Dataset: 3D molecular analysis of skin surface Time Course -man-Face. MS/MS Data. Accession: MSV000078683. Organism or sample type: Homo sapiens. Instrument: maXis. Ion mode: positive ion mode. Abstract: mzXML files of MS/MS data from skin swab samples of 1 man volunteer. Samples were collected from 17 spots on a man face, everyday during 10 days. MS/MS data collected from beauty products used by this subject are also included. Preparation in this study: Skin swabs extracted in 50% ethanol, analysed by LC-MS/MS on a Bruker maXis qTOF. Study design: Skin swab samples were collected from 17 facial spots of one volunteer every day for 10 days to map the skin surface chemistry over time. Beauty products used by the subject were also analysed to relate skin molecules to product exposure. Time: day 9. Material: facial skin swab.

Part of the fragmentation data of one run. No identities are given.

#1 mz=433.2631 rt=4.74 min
| m/z | rel. int. |
|---|---|
| 433.2627 | 30 |
| 431.2215 | 17 |
| 375.2077 | 22 |
| 374.2955 | 21 |
| 367.2851 | 18 |
| 366.2846 | 18 |
| 365.2778 | 100 |
| 321.2014 | 19 |
| 307.2819 | 20 |
| 241.2367 | 25 |
| 218.2002 | 16 |
| 200.1276 | 26 |
| 189.1167 | 18 |
| 139.0446 | 20 |

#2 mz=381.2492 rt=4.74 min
| m/z | rel. int. |
|---|---|
| 381.2516 | 100 |
| 379.2831 | 27 |
| 379.1958 | 29 |
| 330.1176 | 23 |
| 324.2567 | 23 |
| 320.1945 | 26 |
| 309.2563 | 23 |
| 278.1792 | 28 |
| 250.1840 | 32 |
| 173.0928 | 23 |
| 165.1242 | 30 |
| 149.1542 | 23 |
| 119.0848 | 32 |
| 110.9744 | 23 |

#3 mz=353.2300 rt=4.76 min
| m/z | rel. int. |
|---|---|
| 353.2285 | 100 |
| 351.1638 | 6 |
| 335.2179 | 13 |
| 335.1708 | 6 |
| 335.1453 | 7 |
| 334.2896 | 7 |
| 333.3187 | 8 |
| 315.0551 | 11 |
| 293.0931 | 6 |
| 247.1774 | 6 |
| 225.1462 | 7 |
| 215.8080 | 6 |
| 193.1590 | 6 |
| 107.0780 | 8 |

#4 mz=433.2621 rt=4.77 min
| m/z | rel. int. |
|---|---|
| 431.1929 | 40 |
| 414.2768 | 44 |
| 410.1430 | 36 |
| 402.2050 | 52 |
| 373.2406 | 49 |
| 366.2696 | 49 |
| 365.2762 | 100 |
| 363.1661 | 38 |
| 359.2058 | 39 |
| 293.1953 | 46 |
| 291.1609 | 36 |
| 267.1538 | 35 |
| 240.2302 | 35 |
| 105.0712 | 40 |

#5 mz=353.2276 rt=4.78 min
| m/z | rel. int. |
|---|---|
| 353.2318 | 100 |
| 351.2908 | 9 |
| 351.2185 | 11 |
| 351.1155 | 9 |
| 335.2234 | 13 |
| 334.2388 | 8 |
| 325.1681 | 9 |
| 315.0552 | 11 |
| 304.9040 | 11 |
| 293.2227 | 9 |
| 263.1708 | 8 |
| 259.0254 | 10 |
| 246.9117 | 11 |
| 239.1078 | 14 |

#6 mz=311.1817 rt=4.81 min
| m/z | rel. int. |
|---|---|
| 311.1811 | 100 |
| 309.1793 | 23 |
| 303.0716 | 16 |
| 284.1766 | 20 |
| 271.2653 | 17 |
| 247.0866 | 15 |
| 245.0821 | 15 |
| 233.0932 | 15 |
| 221.1515 | 22 |
| 205.1196 | 20 |
| 201.0891 | 15 |
| 149.1302 | 22 |
| 147.1122 | 17 |
| 123.0419 | 14 |

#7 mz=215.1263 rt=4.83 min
| m/z | rel. int. |
|---|---|
| 161.1358 | 48 |
| 109.1058 | 49 |
| 105.0554 | 100 |
| 97.1023 | 42 |

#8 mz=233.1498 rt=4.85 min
| m/z | rel. int. |
|---|---|
| 233.1536 | 100 |
| 231.1616 | 30 |
| 231.1321 | 58 |
| 231.0920 | 28 |
| 223.1318 | 41 |
| 215.0892 | 31 |
| 193.1174 | 17 |
| 190.0623 | 34 |
| 189.1579 | 26 |
| 170.0453 | 22 |
| 139.1104 | 32 |
| 127.0076 | 36 |
| 122.1032 | 33 |
| 115.0110 | 20 |

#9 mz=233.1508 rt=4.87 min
| m/z | rel. int. |
|---|---|
| 233.1517 | 100 |
| 231.1341 | 7 |
| 231.0920 | 9 |
| 218.2062 | 11 |
| 217.1931 | 7 |
| 195.1696 | 7 |
| 181.9224 | 7 |
| 178.1729 | 12 |
| 177.8808 | 9 |
| 177.0502 | 9 |
| 175.1176 | 9 |
| 159.9657 | 7 |
| 153.0835 | 9 |
| 135.0558 | 6 |

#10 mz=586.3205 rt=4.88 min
| m/z | rel. int. |
|---|---|
| 586.3265 | 100 |
| 584.2982 | 27 |
| 577.4243 | 25 |
| 576.8410 | 27 |
| 575.3458 | 28 |
| 554.0306 | 30 |
| 549.2719 | 23 |
| 519.3026 | 26 |
| 441.2607 | 23 |
| 352.8889 | 25 |
| 342.2105 | 23 |
| 325.1104 | 23 |
| 313.1819 | 23 |
| 172.1358 | 35 |

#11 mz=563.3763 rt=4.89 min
| m/z | rel. int. |
|---|---|
| 563.3717 | 100 |
| 561.3048 | 11 |
| 560.6554 | 12 |
| 553.3184 | 11 |
| 516.6207 | 10 |
| 495.0860 | 9 |
| 492.0748 | 10 |
| 454.7829 | 9 |
| 404.2308 | 10 |
| 371.1481 | 11 |
| 348.9887 | 11 |
| 318.1641 | 11 |
| 293.1302 | 10 |
| 249.0551 | 11 |

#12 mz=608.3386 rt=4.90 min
| m/z | rel. int. |
|---|---|
| 608.3365 | 100 |
| 597.8802 | 12 |
| 561.9852 | 13 |
| 539.1129 | 12 |
| 494.6565 | 12 |
| 477.3260 | 15 |
| 415.2519 | 12 |
| 347.1432 | 14 |
| 330.2513 | 12 |
| 318.1606 | 14 |
| 295.1490 | 15 |
| 251.0946 | 12 |
| 221.0583 | 12 |
| 121.8547 | 18 |

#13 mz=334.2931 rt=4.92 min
| m/z | rel. int. |
|---|---|
| 334.2948 | 100 |
| 323.2825 | 20 |
| 316.2856 | 51 |
| 310.0478 | 17 |
| 309.7534 | 18 |
| 298.2815 | 31 |
| 290.2037 | 16 |
| 280.2724 | 17 |
| 264.1400 | 16 |
| 263.1608 | 18 |
| 237.0999 | 18 |
| 233.1417 | 17 |
| 225.2266 | 16 |
| 100.9104 | 16 |

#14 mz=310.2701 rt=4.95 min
| m/z | rel. int. |
|---|---|
| 310.2703 | 100 |
| 308.2774 | 24 |
| 308.2425 | 18 |
| 308.1911 | 34 |
| 295.2233 | 21 |
| 274.0654 | 18 |
| 273.1469 | 19 |
| 267.1246 | 27 |
| 257.1996 | 39 |
| 205.1112 | 24 |
| 163.9067 | 22 |
| 151.1493 | 22 |
| 123.0862 | 26 |
| 119.0502 | 26 |

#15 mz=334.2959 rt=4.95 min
| m/z | rel. int. |
|---|---|
| 334.2922 | 100 |
| 332.3167 | 42 |
| 332.1869 | 70 |
| 319.1487 | 35 |
| 317.2989 | 28 |
| 317.2245 | 57 |
| 316.2883 | 99 |
| 313.1715 | 35 |
| 288.2341 | 47 |
| 279.2229 | 30 |
| 273.1469 | 56 |
| 269.9982 | 43 |
| 264.1985 | 44 |
| 184.9362 | 41 |

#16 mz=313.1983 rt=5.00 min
| m/z | rel. int. |
|---|---|
| 313.1975 | 100 |
| 298.2709 | 19 |
| 280.2621 | 50 |
| 275.1918 | 20 |
| 271.2540 | 25 |
| 265.0789 | 25 |
| 250.2627 | 21 |
| 237.2256 | 19 |
| 177.0879 | 25 |
| 144.1148 | 21 |
| 141.0892 | 26 |
| 135.0026 | 24 |
| 131.0269 | 23 |
| 77.0319 | 25 |

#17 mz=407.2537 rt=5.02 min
| m/z | rel. int. |
|---|---|
| 407.2537 | 99 |
| 405.2622 | 100 |
| 405.1357 | 28 |
| 389.2276 | 25 |
| 387.7321 | 21 |
| 294.2408 | 30 |
| 280.8278 | 34 |
| 265.1210 | 28 |
| 216.1061 | 22 |
| 211.0538 | 26 |
| 123.0485 | 33 |
| 121.1001 | 24 |
| 121.0420 | 26 |
| 77.8990 | 26 |

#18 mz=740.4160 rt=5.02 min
| m/z | rel. int. |
|---|---|
| 740.4138 | 100 |
| 738.8972 | 12 |
| 738.4233 | 12 |
| 737.5291 | 11 |
| 675.3861 | 13 |
| 409.2805 | 18 |
| 371.2281 | 12 |
| 370.8141 | 14 |
| 327.1697 | 13 |
| 308.8993 | 17 |
| 273.7553 | 13 |
| 217.1372 | 13 |
| 196.1076 | 12 |
| 171.1419 | 13 |

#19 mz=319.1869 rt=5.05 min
| m/z | rel. int. |
|---|---|
| 319.1873 | 100 |
| 317.2136 | 14 |
| 317.1595 | 16 |
| 309.2004 | 17 |
| 304.1952 | 14 |
| 301.2794 | 17 |
| 277.1711 | 12 |
| 277.1446 | 12 |
| 249.1401 | 12 |
| 225.0237 | 13 |
| 203.1025 | 15 |
| 197.0398 | 16 |
| 176.0196 | 12 |
| 171.1241 | 23 |

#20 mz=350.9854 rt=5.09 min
| m/z | rel. int. |
|---|---|
| 350.9837 | 100 |
| 348.9848 | 59 |
| 348.2333 | 74 |
| 333.2055 | 37 |
| 332.1564 | 32 |
| 327.1263 | 40 |
| 325.1423 | 50 |
| 310.2719 | 27 |
| 309.1265 | 31 |
| 308.1235 | 61 |
| 274.9849 | 31 |
| 153.0981 | 33 |
| 149.8866 | 31 |
| 95.9173 | 28 |

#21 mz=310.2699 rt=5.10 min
| m/z | rel. int. |
|---|---|
| 310.2697 | 47 |
| 308.1281 | 100 |
| 291.2249 | 25 |
| 282.7990 | 20 |
| 263.2381 | 21 |
| 252.2279 | 20 |
| 242.0781 | 26 |
| 239.0867 | 19 |
| 236.0864 | 24 |
| 209.9765 | 20 |
| 135.0880 | 19 |
| 130.9152 | 31 |
| 109.0953 | 22 |
| 76.9690 | 21 |

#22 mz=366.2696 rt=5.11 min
| m/z | rel. int. |
|---|---|
| 366.2736 | 100 |
| 348.2443 | 63 |
| 341.1361 | 19 |
| 315.0583 | 20 |
| 312.0450 | 19 |
| 300.1988 | 22 |
| 238.1829 | 20 |
| 223.0960 | 19 |
| 178.1196 | 24 |
| 160.9589 | 18 |
| 149.1371 | 21 |
| 111.0771 | 22 |
| 110.0702 | 41 |
| 102.0593 | 25 |

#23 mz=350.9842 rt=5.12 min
| m/z | rel. int. |
|---|---|
| 350.9879 | 90 |
| 348.9850 | 48 |
| 348.3079 | 100 |
| 348.2492 | 48 |
| 331.2721 | 53 |
| 329.0877 | 43 |
| 308.1313 | 63 |
| 267.1568 | 71 |
| 237.1060 | 57 |
| 220.1360 | 53 |
| 190.9247 | 49 |
| 151.0488 | 45 |
| 145.0625 | 43 |
| 87.0265 | 42 |

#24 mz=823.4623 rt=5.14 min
| m/z | rel. int. |
|---|---|
| 823.4689 | 100 |
| 751.3712 | 24 |
| 679.3489 | 20 |
| 631.5609 | 20 |
| 624.8465 | 22 |
| 591.3623 | 18 |
| 549.7474 | 22 |
| 524.1120 | 21 |
| 519.8558 | 37 |
| 269.0763 | 24 |
| 262.8864 | 24 |
| 207.1340 | 18 |
| 201.1087 | 19 |
| 133.0968 | 26 |

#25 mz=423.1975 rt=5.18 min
| m/z | rel. int. |
|---|---|
| 423.1987 | 100 |
| 421.2718 | 8 |
| 421.2252 | 9 |
| 409.8042 | 12 |
| 385.2281 | 9 |
| 343.2495 | 8 |
| 337.1484 | 9 |
| 331.1961 | 8 |
| 308.8819 | 9 |
| 293.3655 | 12 |
| 278.1295 | 8 |
| 211.0885 | 8 |
| 199.0901 | 7 |
| 144.8732 | 8 |

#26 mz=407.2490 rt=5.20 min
| m/z | rel. int. |
|---|---|
| 407.2527 | 100 |
| 405.1856 | 14 |
| 403.7430 | 24 |
| 390.2564 | 38 |
| 360.2135 | 14 |
| 327.1447 | 16 |
| 323.2183 | 18 |
| 322.2386 | 19 |
| 270.9636 | 17 |
| 249.1023 | 14 |
| 165.0884 | 14 |
| 140.0227 | 14 |
| 139.0470 | 17 |
| 135.0419 | 16 |

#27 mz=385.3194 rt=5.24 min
| m/z | rel. int. |
|---|---|
| 383.2886 | 30 |
| 383.2365 | 100 |
| 355.0040 | 34 |
| 347.1726 | 22 |
| 342.3463 | 24 |
| 341.2388 | 22 |
| 338.2928 | 27 |
| 318.8459 | 34 |
| 283.1136 | 24 |
| 275.2324 | 19 |
| 271.1336 | 22 |
| 235.1668 | 19 |
| 217.0344 | 35 |
| 199.1432 | 25 |

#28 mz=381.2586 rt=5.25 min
| m/z | rel. int. |
|---|---|
| 381.2601 | 100 |
| 365.2396 | 11 |
| 365.1522 | 11 |
| 333.1622 | 12 |
| 330.9136 | 10 |
| 319.1753 | 12 |
| 313.1711 | 13 |
| 309.3473 | 12 |
| 297.1086 | 11 |
| 286.1493 | 10 |
| 235.1304 | 15 |
| 224.1288 | 11 |
| 183.0973 | 13 |
| 129.1428 | 13 |

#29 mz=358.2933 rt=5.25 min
| m/z | rel. int. |
|---|---|
| 358.2901 | 100 |
| 356.2617 | 25 |
| 347.8408 | 22 |
| 318.2458 | 24 |
| 313.7984 | 16 |
| 311.3142 | 17 |
| 310.6754 | 28 |
| 299.2238 | 34 |
| 282.7490 | 25 |
| 203.1077 | 22 |
| 203.1031 | 26 |
| 175.1017 | 25 |
| 171.0694 | 19 |
| 145.0002 | 20 |

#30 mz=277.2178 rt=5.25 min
| m/z | rel. int. |
|---|---|
| 275.2129 | 58 |
| 275.1648 | 38 |
| 231.1675 | 100 |
| 228.7746 | 8 |
| 224.9460 | 44 |
| 220.0682 | 48 |
| 217.1255 | 48 |
| 209.1066 | 53 |
| 195.9126 | 82 |
| 194.0339 | 30 |
